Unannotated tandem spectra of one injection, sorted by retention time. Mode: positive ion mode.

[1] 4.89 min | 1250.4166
mass/charge	101.073	203.105	216.099	226.123	231.100	231.173	285.122	303.133	318.134	323.174	392.196	410.208	411.208	428.185	446.193	491.266	509.277	515.216	526.275	533.227	534.230	543.321	610.295	622.362	628.300	629.299	640.373	641.375	642.378	646.314	729.355	747.358	787.439	842.441	860.444	1250.417
Abundance	4.54	30.57	15.15	4.28	52.34	4.85	6.66	6.60	12.07	15.00	7.47	14.43	4.52	8.37	11.34	15.58	12.42	7.98	6.19	17.22	5.97	8.47	5.76	4.13	14.21	4.79	100.00	31.74	9.28	12.56	7.17	7.57	5.97	4.80	4.38	10.73

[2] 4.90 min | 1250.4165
mass/charge	101.072	187.113	203.105	216.100	231.100	285.123	303.134	317.148	318.134	323.173	335.159	392.196	395.232	410.211	411.210	428.182	446.190	491.266	509.275	515.219	533.228	534.224	543.319	618.316	628.302	629.302	640.372	641.376	642.380	646.311	673.346	747.363	787.445	842.428	891.452	1250.432
Abundance	4.89	4.29	34.03	15.60	44.65	5.06	5.53	4.40	10.67	11.10	6.06	8.01	7.17	13.53	4.53	9.52	14.88	11.70	6.99	5.92	13.70	4.58	10.19	4.72	9.66	4.20	100.00	28.96	6.67	12.12	5.29	5.40	6.43	5.33	4.20	10.41

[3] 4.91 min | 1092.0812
mass/charge	120.083	187.146	212.141	244.133	245.136	296.161	323.177	341.185	342.189	392.199	395.199	395.231	410.215	413.208	488.258	508.280	526.275	640.376	641.373	673.343
Abundance	6.65	3.10	3.06	28.39	4.49	4.32	5.69	100.00	20.01	5.42	6.11	6.76	3.12	4.91	4.27	3.48	5.88	9.78	3.92	3.33

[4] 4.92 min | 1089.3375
mass/charge	120.083	147.080	231.173	244.132	245.134	323.175	341.185	342.188	367.234	392.197	395.200	395.230	410.207	413.208	488.255	491.261	509.277	526.278	640.371	641.375	673.343
Abundance	5.68	3.10	3.31	21.67	4.30	7.76	100.00	15.21	3.77	8.47	6.61	6.37	5.04	6.45	4.77	4.83	3.80	6.65	10.71	3.78	4.20

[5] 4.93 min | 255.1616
mass/charge	67.056	71.052	109.105	127.114	128.117	129.055	130.060	137.062	155.071	167.144
Abundance	3.32	12.05	5.45	100.00	8.42	19.49	3.26	4.23	3.32	3.37

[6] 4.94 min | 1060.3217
mass/charge	86.098	120.082	201.125	212.144	219.136	295.142	295.179	296.198	323.175	332.222	340.165	341.183	342.188	367.239	377.216	382.208	392.195	393.196	394.213	395.231	410.208	411.210	481.281	491.266	492.276	509.274	526.275	622.360	640.376	821.420	840.496	841.489	909.155	972.770	1032.611	1040.560
Abundance	23.18	39.92	38.21	24.32	47.85	16.59	15.81	18.60	61.96	31.98	16.66	36.55	15.23	17.46	17.66	16.74	100.00	23.24	22.18	23.82	66.26	16.53	19.74	66.46	15.16	32.13	24.82	26.17	16.81	31.40	51.71	20.31	21.39	14.95	14.88	20.39

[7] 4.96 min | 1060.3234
mass/charge	70.068	72.084	120.083	173.129	201.125	219.138	231.099	295.141	295.182	296.161	313.155	323.174	324.178	332.221	341.186	392.199	393.200	410.207	411.214	481.286	491.264	492.268	509.272	526.273	622.360	623.366	638.349	640.370	708.337	821.422	840.490	841.492	909.157	909.491	1040.567	1040.894
Abundance	23.96	16.78	51.07	20.01	25.88	41.80	20.34	21.20	17.91	16.46	15.14	50.63	21.20	23.83	26.78	100.00	22.18	54.49	21.85	16.39	73.29	15.93	18.82	24.76	31.93	15.21	21.59	14.48	19.42	30.27	60.84	27.12	20.41	15.41	17.91	15.41

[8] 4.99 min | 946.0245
mass/charge	70.067	86.099	120.083	166.064	173.131	197.132	211.145	219.137	223.156	226.124	234.124	251.115	251.152	252.156	295.145	295.181	313.154	323.174	332.219	341.182	364.237	365.238	392.196	393.203	395.235	410.207	491.268	509.280	526.272	622.356	673.347	840.491	841.495	888.504	931.845	932.511
Abundance	18.77	15.23	29.47	13.29	11.89	10.75	10.16	27.78	13.49	12.49	18.77	10.16	99.51	16.56	16.70	10.16	10.35	49.63	14.97	11.16	100.00	18.97	56.69	15.03	11.43	39.82	20.45	20.70	12.29	14.03	11.49	23.05	14.43	13.70	25.44	14.16

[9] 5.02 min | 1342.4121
mass/charge	227.104	249.130	296.199	298.179	300.194	308.199	326.175	327.176	340.162	342.185	395.270	409.249	453.252	455.270	463.258	475.226	476.229	477.225	537.306	583.329	584.333	603.284	638.358	639.357	707.385	809.431	908.502	933.551	968.029	968.537	1032.618	1033.624	1057.547	1058.551	1059.556	1071.594
Abundance	23.93	6.43	6.37	5.38	11.46	6.83	27.95	5.73	7.39	6.89	6.85	7.04	6.56	13.23	7.42	100.00	26.56	7.70	6.00	61.18	17.60	9.92	21.51	6.76	9.15	5.28	5.47	9.13	8.87	6.82	21.15	12.89	40.04	21.41	10.28	9.21

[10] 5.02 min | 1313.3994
mass/charge	199.109	227.105	249.129	296.198	308.202	326.174	327.179	340.165	342.186	395.268	409.247	453.246	455.267	475.227	476.230	477.228	537.304	583.329	584.332	603.286	609.344	620.346	638.358	639.357	809.426	924.515	925.019	933.545	984.569	985.571	1032.620	1033.619	1057.544	1058.549	1059.548	1156.612
Abundance	7.18	32.47	5.44	6.75	8.59	25.95	7.89	12.74	8.84	9.01	10.70	7.79	9.81	100.00	22.62	7.18	5.39	56.01	23.99	9.99	5.44	11.60	26.29	6.64	5.19	9.64	9.62	6.45	9.52	5.69	25.76	13.04	40.28	21.96	9.55	6.33

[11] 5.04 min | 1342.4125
mass/charge	227.105	249.128	296.199	300.193	308.199	326.174	340.164	342.182	365.222	395.268	409.246	453.250	455.269	463.260	472.297	475.226	476.229	477.224	537.304	583.329	584.331	603.282	609.339	638.357	639.357	707.380	908.492	933.547	968.033	968.531	1032.618	1033.620	1057.550	1058.551	1059.551	1071.595
Abundance	32.81	6.38	6.77	14.60	8.37	31.20	13.48	7.30	6.41	6.26	9.66	7.73	14.71	8.67	7.20	100.00	24.48	10.85	6.74	59.38	18.53	10.37	5.92	24.24	7.63	8.74	6.11	7.22	8.31	6.92	20.89	13.55	41.09	24.41	8.74	9.37

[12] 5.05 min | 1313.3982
mass/charge	197.131	226.126	227.106	249.130	296.199	308.201	326.174	327.177	340.165	342.183	376.229	395.267	409.244	455.270	475.226	476.230	477.224	537.307	555.331	583.328	584.333	603.291	620.347	638.361	639.352	682.407	908.486	925.020	933.552	934.548	984.558	1032.619	1033.620	1057.547	1058.548	1059.551
Abundance	5.99	5.32	28.22	8.59	7.37	8.53	25.66	5.93	14.86	7.67	6.88	6.60	5.44	10.21	100.00	22.99	7.37	8.96	5.23	51.37	22.60	8.72	14.12	20.95	7.58	5.53	8.19	8.99	6.36	6.63	13.05	16.66	13.17	35.11	21.31	6.76

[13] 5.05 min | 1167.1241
mass/charge	86.100	120.083	187.108	226.120	231.170	295.145	296.160	296.195	300.196	313.153	323.174	324.178	340.161	392.198	393.198	395.197	395.229	396.228	410.207	411.209	413.205	463.268	491.268	492.267	508.280	509.279	526.278	543.316	622.357	627.345	638.350	640.372	641.377	642.379	673.339	787.443
Abundance	7.28	18.49	12.08	14.60	7.65	10.22	8.13	7.46	7.75	6.56	30.81	8.51	7.09	36.13	14.36	24.49	17.50	8.18	29.05	8.08	36.77	8.32	37.33	9.84	15.50	12.55	20.07	10.46	9.37	7.75	6.56	100.00	29.76	7.56	8.42	14.45

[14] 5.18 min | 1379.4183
mass/charge	227.104	228.103	249.129	326.176	342.185	365.222	383.233	395.270	408.195	409.241	411.228	412.222	453.250	455.267	475.226	476.227	546.300	574.289	575.297	583.327	584.329	603.286	609.341	610.343	638.354	639.357	776.440	818.415	819.436	864.477	1032.615	1033.616	1057.551	1058.547	1059.538	1228.674
Abundance	26.29	6.91	8.12	19.91	7.60	10.84	19.26	7.30	9.41	7.81	53.86	8.42	7.60	9.50	100.00	22.41	8.33	59.67	14.69	52.10	21.24	13.29	16.27	9.37	9.84	8.76	6.91	11.14	7.30	8.37	18.99	18.91	56.15	22.41	10.10	11.18

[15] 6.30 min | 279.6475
mass/charge	81.069	86.099	97.968	98.984	104.107	110.975	112.990	125.001	131.002	136.931	146.998	147.045	148.036	149.013	154.942	162.945	165.010	166.062	167.023	172.951	180.956	181.028	184.075	198.966	203.943	213.958	216.977	228.978	240.101	257.107
Abundance	6.95	29.44	7.78	5.96	19.47	9.81	8.91	56.88	13.96	13.73	7.92	9.06	9.81	9.89	13.81	6.41	6.57	5.74	9.21	12.61	21.44	17.21	100.00	17.36	6.04	5.96	21.58	8.75	32.91	7.47

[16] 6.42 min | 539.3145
mass/charge	86.099	104.109	105.105	146.983	184.074	337.274	338.281	359.253	473.198	483.248	484.252
Abundance	4.11	42.04	4.54	14.12	24.84	16.35	4.38	4.38	5.57	100.00	10.66

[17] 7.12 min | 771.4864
mass/charge	248.214	771.488
Abundance	2.29	100.00

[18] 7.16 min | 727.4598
mass/charge	177.110	727.460
Abundance	0.51	100.00

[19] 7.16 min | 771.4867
mass/charge	133.084	134.090	247.206	768.541	771.488
Abundance	0.70	0.74	0.56	1.37	100.00

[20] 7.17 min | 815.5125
mass/charge	133.087	177.113	291.234	292.236	811.559	812.576	815.514
Abundance	1.06	0.68	0.57	0.69	0.51	0.70	100.00

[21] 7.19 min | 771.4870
mass/charge	89.061	133.087	248.211	292.235	751.511	768.532	771.486
Abundance	0.61	0.70	0.58	0.74	0.55	0.70	100.00

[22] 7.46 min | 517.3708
mass/charge	89.060	517.371
Abundance	1.76	100.00

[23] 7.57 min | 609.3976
mass/charge	109.100	155.106	173.116	467.375	468.377	606.345	609.398
Abundance	7.63	5.17	4.22	38.21	12.89	3.65	100.00

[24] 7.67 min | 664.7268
mass/charge	121.101	133.084	184.072	309.279	310.284	365.098	437.240	481.257	662.724	664.720
Abundance	17.38	17.81	26.07	100.00	32.74	22.50	23.16	18.93	18.93	74.63

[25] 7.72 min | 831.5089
mass/charge	89.061	133.084	177.112	184.071	309.279	310.282	828.498	829.029	829.490	831.505
Abundance	8.22	14.12	5.21	7.85	83.98	17.20	9.48	23.29	5.90	100.00

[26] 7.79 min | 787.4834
mass/charge	133.086	177.112	184.074	261.130	309.279	310.281	605.547	784.974	785.967	787.476
Abundance	11.24	5.41	26.98	5.55	85.99	15.80	6.34	9.18	5.41	100.00

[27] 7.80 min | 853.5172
mass/charge	89.060	133.086	177.108	309.279	310.282	353.308	577.520	850.507	851.004	851.518	853.514
Abundance	5.69	8.48	5.33	57.96	15.87	4.97	4.60	8.91	8.72	8.36	100.00

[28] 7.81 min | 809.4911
mass/charge	89.062	133.085	309.278	310.285	481.259	806.475	806.983	807.489	809.490
Abundance	5.29	9.56	67.58	9.25	4.91	7.68	8.44	6.17	100.00

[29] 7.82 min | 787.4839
mass/charge	89.061	133.088	184.074	309.279	310.279	603.538	605.551	784.974	785.971	787.477
Abundance	9.24	7.74	14.33	61.18	19.25	10.26	5.28	8.52	4.62	100.00

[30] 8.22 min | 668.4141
mass/charge	309.283	310.287	365.104	668.415
Abundance	29.74	12.83	6.54	100.00

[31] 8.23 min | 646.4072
mass/charge	89.063	309.284	310.285	646.401
Abundance	3.15	29.86	6.85	100.00

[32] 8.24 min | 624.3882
mass/charge	477.996	540.014	558.026	622.039	624.389
Abundance	3.82	10.20	3.69	100.00	4.52

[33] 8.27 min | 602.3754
mass/charge	83.089	89.063	99.048	133.088	144.080	309.284	310.286	311.289	365.110	435.231	599.366	602.375
Abundance	0.91	1.71	1.43	1.84	1.08	28.17	8.62	1.09	2.72	1.13	0.95	100.00

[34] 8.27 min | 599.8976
mass/charge	89.064	111.046	133.087	265.256	309.225	309.284	310.288	311.294	365.115
Abundance	4.17	3.72	5.03	4.40	3.15	100.00	15.33	4.22	3.09

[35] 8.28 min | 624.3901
mass/charge	477.995	540.014	558.025	622.039
Abundance	3.90	10.29	3.60	100.00

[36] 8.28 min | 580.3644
mass/charge	89.063	95.089	109.105	309.283	310.288	349.185	435.231	479.255	580.362
Abundance	1.78	1.26	1.50	32.71	7.03	1.43	1.81	1.09	100.00

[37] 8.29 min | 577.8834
mass/charge	89.063	99.045	133.087	135.120	265.255	309.283	310.287	435.227	479.251
Abundance	3.64	3.09	4.56	3.88	3.38	100.00	22.42	3.52	3.57

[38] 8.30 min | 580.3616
mass/charge	89.064	93.074	95.087	99.046	123.121	135.120	265.253	305.161	309.247	309.283	310.289	311.292	349.188	365.114	435.219	577.858	580.362
Abundance	2.84	1.31	1.07	1.15	1.15	2.34	1.73	1.33	2.21	32.71	6.21	2.45	1.56	1.08	1.57	1.51	100.00

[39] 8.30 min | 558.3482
mass/charge	83.088	89.060	93.074	99.044	109.103	135.117	149.137	309.284	310.286	311.291	349.190	435.223	479.247	555.332	555.843	558.349
Abundance	1.12	1.16	1.00	1.92	1.07	1.12	0.99	31.98	7.53	1.19	1.05	1.49	1.46	1.08	1.09	100.00

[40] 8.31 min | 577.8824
mass/charge	133.088	135.121	247.254	309.284	310.287
Abundance	11.03	4.25	6.29	100.00	28.03

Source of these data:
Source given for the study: food metagenome
Instrument: maXis
Preparation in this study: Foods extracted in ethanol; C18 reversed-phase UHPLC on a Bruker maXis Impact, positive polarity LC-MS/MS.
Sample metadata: extract: ethanol; dose: 10x dilution; material: food; method: C18 RP-UHPLC, positive mode, maXis Impact
Data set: FOOD Project - Plate 1
MassIVE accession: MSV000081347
